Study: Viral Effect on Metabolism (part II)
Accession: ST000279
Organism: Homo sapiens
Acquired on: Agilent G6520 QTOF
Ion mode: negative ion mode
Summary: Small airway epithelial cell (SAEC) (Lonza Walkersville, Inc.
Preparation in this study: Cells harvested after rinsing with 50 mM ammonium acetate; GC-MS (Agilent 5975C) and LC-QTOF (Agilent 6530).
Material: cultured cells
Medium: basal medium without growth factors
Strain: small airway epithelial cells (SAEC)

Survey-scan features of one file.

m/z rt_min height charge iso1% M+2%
544.051 13.09 3.8e3 1 20 -
146.046 13.10 5.1e5 1 6 1
315.080 13.10 6.7e4 1 13 3
168.028 13.10 6.2e4 1 7 1
128.035 13.10 5.2e4 1 8 -
337.062 13.10 2.3e4 1 13 -
331.054 13.10 2.2e4 1 14 10
353.036 13.10 1.6e4 1 16 11
359.044 13.10 9.7e3 1 14 -
169.030 13.12 3.9e3 1 21 -
390.992 13.12 3.4e3 - - -
369.009 13.12 3.2e3 1 19 17
208.020 13.14 6.9e3 - - -
831.135 13.15 4.7e3 1 35 12
540.052 13.17 2.0e4 1 21 4
662.100 13.17 1.6e4 1 26 7
223.994 13.17 5.4e3 1 10 -
289.966 13.19 3.2e3 - - -
562.034 13.20 4.2e3 1 21 -
805.985 13.25 4.7e4 - - -
982.994 13.25 4.0e4 1 20 -
966.997 13.25 2.4e4 - - -
982.018 13.25 1.8e4 - - -
1033.988 13.25 1.5e4 1 22 -
1040.038 13.25 1.1e4 1 25 -
955.973 13.25 9.7e3 - - -
996.012 13.25 8.4e3 1 24 -
1176.236 13.25 7.9e3 1 38 -
957.965 13.25 3.6e3 - - -
253.217 13.25 3.2e3 - - -
247.049 13.40 6.3e3 - - -
204.913 13.55 7.3e3 - - -
233.046 13.55 6.0e3 - - -
188.939 13.55 5.7e3 - - -
202.054 13.59 3.3e3 - - -
122.968 13.64 8.4e3 - - -
416.269 13.79 6.8e3 - - -
220.887 13.82 3.8e3 - - -
138.942 13.84 7.5e3 - - -
275.119 13.97 4.0e3 1 18 -
489.281 13.99 3.5e3 - - -
459.310 14.00 4.7e3 - - -
607.383 14.00 3.7e3 - - -
249.026 14.02 4.8e3 - - -
274.103 14.04 3.3e3 - - -
489.286 14.05 3.2e3 - - -
487.281 14.07 4.2e3 - - -
461.286 14.07 3.3e3 - - -
247.047 14.14 6.1e3 - - -
390.253 14.14 5.0e3 - - -
285.046 14.17 5.1e3 - - -
473.283 14.25 3.6e3 - - -
176.045 14.30 1.4e4 - - -
175.043 14.47 1.1e5 - - -
249.023 14.63 3.5e3 - - -
514.300 14.65 3.2e3 - - -
306.076 14.75 4.1e5 1 13 6
328.058 14.75 4.7e4 1 14 7
272.089 14.75 1.7e4 1 15 -
366.014 14.75 7.8e3 1 14 15
143.047 14.75 4.6e3 - - -
651.114 14.75 4.2e3 1 28 25
344.032 14.77 2.1e4 1 15 17
635.140 14.77 8.8e3 1 29 18
128.035 14.77 4.1e3 - - -
350.040 14.78 7.5e3 - - -
177.042 14.78 5.6e3 - - -
249.023 14.98 4.0e3 - - -
461.288 15.00 3.2e3 - - -
345.079 15.02 1.9e4 1 16 15
172.036 15.03 1.9e4 2 15 -
367.061 15.03 6.4e3 - - -
473.282 15.03 3.6e3 - - -
338.085 15.20 7.3e3 1 19 14
253.021 15.20 6.0e3 - - -
232.924 15.27 3.9e3 - - -
329.030 15.32 1.4e4 1 13 -
247.052 15.33 5.3e3 1 19 -
351.011 15.33 3.4e3 - - -
188.056 15.40 1.5e4 1 15 -
174.046 15.45 7.2e3 - - -
249.023 15.45 3.6e3 - - -
161.045 15.48 1.3e4 1 8 -
238.978 15.52 5.6e3 - - -
130.993 15.52 4.0e3 - - -
147.030 15.55 1.2e4 - - -
581.368 15.58 7.2e3 - - -
353.049 15.58 5.0e3 1 27 -
133.014 15.62 7.5e4 1 5 2
115.004 15.62 1.6e4 1 6 -
188.981 15.68 6.8e3 - - -
112.041 15.70 4.6e3 - - -
171.007 15.77 6.5e3 - - -
229.012 15.77 5.8e3 1 17 -
628.054 15.77 3.8e3 1 29 -
606.072 15.78 2.1e4 1 21 5
259.023 15.82 7.0e3 - - -
289.034 15.82 4.6e3 - - -
96.970 15.85 3.8e3 - - -
265.042 15.87 3.0e4 - - -
565.046 15.92 2.7e4 1 18 6
587.028 15.92 4.8e3 1 21 -
322.044 16.00 1.1e4 1 14 -
664.117 16.02 3.8e3 1 28 -
425.080 16.03 4.3e3 - - -
247.057 16.12 3.5e3 - - -
323.028 16.18 1.1e4 1 14 -
368.037 16.20 1.5e4 - - -
346.055 16.22 1.3e5 1 13 3
384.010 16.22 6.2e3 1 18 14
693.117 16.22 4.0e3 1 27 -
134.047 16.25 3.2e3 - - -
77.040 16.32 4.5e4 - - -
143.012 16.32 3.9e3 - - -
165.019 16.33 8.0e5 1 9 1
121.030 16.33 7.1e5 1 7 1
353.027 16.33 1.6e4 1 19 4
202.975 16.33 6.8e3 1 11 -
187.001 16.35 1.7e4 1 11 -
193.056 16.53 3.1e3 - - -
611.143 16.83 1.0e4 1 29 15
362.050 17.10 1.7e4 1 16 3
247.055 17.32 4.3e3 - - -
449.289 17.62 4.1e3 - - -
434.296 17.77 6.6e3 - - -
116.025 17.83 4.3e3 - - -
197.040 17.85 3.4e4 - - -
191.020 17.87 1.4e4 1 8 -
579.025 17.98 1.1e4 1 19 6
476.335 18.08 3.7e3 - - -
433.295 18.25 2.2e4 - - -
402.010 18.33 4.1e3 - - -
435.285 18.58 3.6e3 - - -
447.273 18.60 4.1e3 - - -
402.994 18.63 6.2e3 1 13 -
441.039 18.73 8.2e3 - - -
426.021 18.75 5.1e4 1 14 3
448.002 18.75 6.7e3 1 18 -
407.279 19.12 1.6e4 1 28 -
320.062 19.27 2.0e4 1 14 3
342.043 19.27 5.5e3 - - -
302.052 19.28 1.1e4 1 15 -
338.989 19.37 8.4e3 1 9 -
442.015 19.57 1.1e4 1 13 4
275.220 20.13 1.5e4 - - -
435.285 20.22 3.3e3 - - -
527.964 20.40 5.1e3 1 19 14
505.986 20.43 1.8e4 1 14 5
247.054 20.47 4.2e3 - - -
521.981 21.22 4.0e3 1 23 -
982.994 23.07 1.5e4 1 19 -
1033.988 23.07 7.4e3 1 23 -
1176.234 23.07 3.9e3 1 34 -
980.017 23.08 3.6e5 1 21 -
880.022 23.08 7.1e3 1 20 -
1040.038 23.08 5.5e3 1 29 -
186.975 23.27 3.3e3 - - -
116.962 23.28 4.6e3 - - -
247.055 23.30 4.0e3 - - -
208.934 23.93 4.3e3 - - -
210.923 23.93 3.4e3 - - -
336.898 24.08 1.6e4 - - -
258.921 24.10 9.6e3 - - -
271.029 24.10 3.4e3 - - -
396.864 24.13 7.7e3 1 34 -
174.956 24.28 8.1e3 - - -
337.898 24.28 4.7e3 - - -
136.937 24.30 1.4e4 - - -
210.920 24.38 3.9e3 - - -
194.940 24.42 6.3e3 1 13 -
474.841 24.42 4.1e3 - - -
234.923 24.50 3.5e3 - - -
247.055 24.57 4.1e3 - - -
335.901 24.58 4.4e3 - - -
172.958 24.72 8.1e4 - - -
292.891 24.77 1.1e4 - - -
186.974 24.78 4.0e3 - - -
173.958 24.80 8.9e3 - - -
310.901 24.83 5.3e3 - - -
233.924 24.83 4.1e3 - - -
154.947 24.88 5.1e4 - - -
232.924 24.88 2.3e4 - - -
156.947 24.88 5.2e3 - - -
155.947 24.90 6.2e3 - - -
253.020 24.90 5.4e3 - - -
233.058 24.97 5.7e3 1 19 -
166.033 24.97 5.1e3 - - -
193.065 24.97 3.6e3 1 16 -
172.969 24.98 8.6e4 - - -
232.938 24.98 2.5e4 - - -
433.316 24.98 9.9e3 - - -
396.884 24.98 7.2e3 - - -
174.967 25.00 8.4e3 - - -
285.113 25.00 5.2e3 - - -
581.397 25.00 3.2e3 1 38 -
154.957 25.02 5.5e4 - - -
121.038 25.02 4.7e4 - - -
275.235 25.02 7.1e3 - - -
285.062 25.02 7.1e3 - - -
155.957 25.02 5.7e3 - - -
208.946 25.02 3.3e3 - - -
175.054 25.03 9.8e4 - - -
119.025 25.03 8.0e3 - - -
194.951 25.03 6.5e3 - - -
208.083 25.03 6.0e3 - - -
116.971 25.03 4.2e3 - - -
208.935 25.23 3.8e3 - - -
210.923 25.23 3.5e3 - - -
396.864 25.30 7.2e3 - - -
338.896 25.48 3.2e3 - - -
186.975 25.55 3.7e3 - - -
116.963 25.58 4.6e3 - - -
474.841 25.60 4.0e3 - - -
210.920 25.75 4.3e3 1 12 -
165.019 25.78 5.3e4 - - -
194.940 25.82 6.5e3 - - -
234.923 25.83 3.6e3 - - -
336.898 25.85 1.6e4 - - -
166.023 25.85 5.3e3 - - -
232.925 25.88 2.4e4 - - -
286.912 25.95 4.5e3 - - -
77.040 26.03 4.0e3 - - -
121.030 26.13 4.7e4 1 9 -
292.891 26.30 1.2e4 - - -
247.055 26.30 4.3e3 - - -
335.901 26.37 4.6e3 - - -
310.901 26.43 5.6e3 - - -
233.924 26.45 4.1e3 - - -
174.956 26.50 8.6e3 - - -
258.921 26.52 9.5e3 - - -
156.947 26.52 6.1e3 - - -
172.958 26.55 1.0e5 - - -
154.948 26.57 6.6e4 - - -
155.947 26.57 6.7e3 - - -
173.958 26.62 1.1e4 - - -
312.987 26.63 3.5e3 - - -
136.937 26.65 1.7e4 - - -
253.070 26.72 3.7e3 1 24 -
249.022 26.72 3.3e3 - - -
271.031 26.75 5.4e3 - - -
276.223 26.77 4.1e3 - - -
459.310 26.80 5.7e3 - - -
315.254 26.80 5.3e3 1 20 -
365.230 26.80 3.3e3 - - -
407.280 26.82 2.5e4 1 28 9
449.291 26.82 6.7e3 - - -
275.221 26.83 2.4e4 - - -
416.269 26.83 7.2e3 1 33 -
435.286 26.83 6.1e3 - - -
390.254 26.85 8.8e3 - - -
447.275 26.85 5.9e3 - - -
230.989 26.85 5.5e3 - - -
433.296 26.87 4.0e4 1 29 -
280.984 26.87 9.0e3 - - -
235.182 26.87 6.6e3 - - -
476.336 26.87 6.3e3 - - -
609.352 26.87 5.0e3 1 45 26
344.989 26.87 4.1e3 - - -
581.368 26.88 1.3e4 1 35 -
330.985 26.90 8.0e3 1 12 -
394.976 26.90 5.2e3 - - -
591.336 26.90 4.7e3 - - -
463.296 26.90 4.0e3 - - -
450.313 26.90 4.0e3 - - -
344.994 26.90 3.3e3 - - -
174.060 26.92 4.2e3 - - -
599.378 26.92 4.2e3 1 42 -
318.262 26.92 4.1e3 - - -
473.283 26.93 4.8e3 - - -
444.972 26.93 3.7e3 - - -
364.238 26.93 3.2e3 - - -
607.384 26.95 5.9e3 - - -
380.976 26.95 4.8e3 - - -
461.294 26.95 4.7e3 1 38 -
430.974 26.95 3.6e3 - - -
583.343 26.97 3.6e3 - - -
391.249 26.97 3.4e3 - - -
594.963 26.98 3.3e3 - - -
265.149 27.00 4.2e4 1 15 6
281.249 27.02 8.6e3 1 22 -
293.180 27.05 1.9e4 1 17 10
414.253 27.05 3.3e3 - - -
253.070 27.07 5.0e3 - - -
248.974 27.08 8.3e4 1 3 -
321.210 27.10 5.3e3 - - -
253.021 27.15 1.0e4 - - -
196.995 27.18 3.5e3 - - -
249.026 27.57 6.0e3 - - -
271.028 28.30 3.2e3 - - -
249.028 28.32 5.9e3 - - -
249.026 29.00 6.2e3 - - -
249.027 29.31 6.5e3 - - -
249.023 30.31 6.7e3 - - -
230.990 32.10 3.7e3 - - -
249.027 32.65 7.6e3 - - -
249.025 32.95 7.2e3 - - -
230.991 33.36 3.5e3 - - -
249.028 33.83 7.4e3 - - -
249.023 34.05 7.4e3 - - -
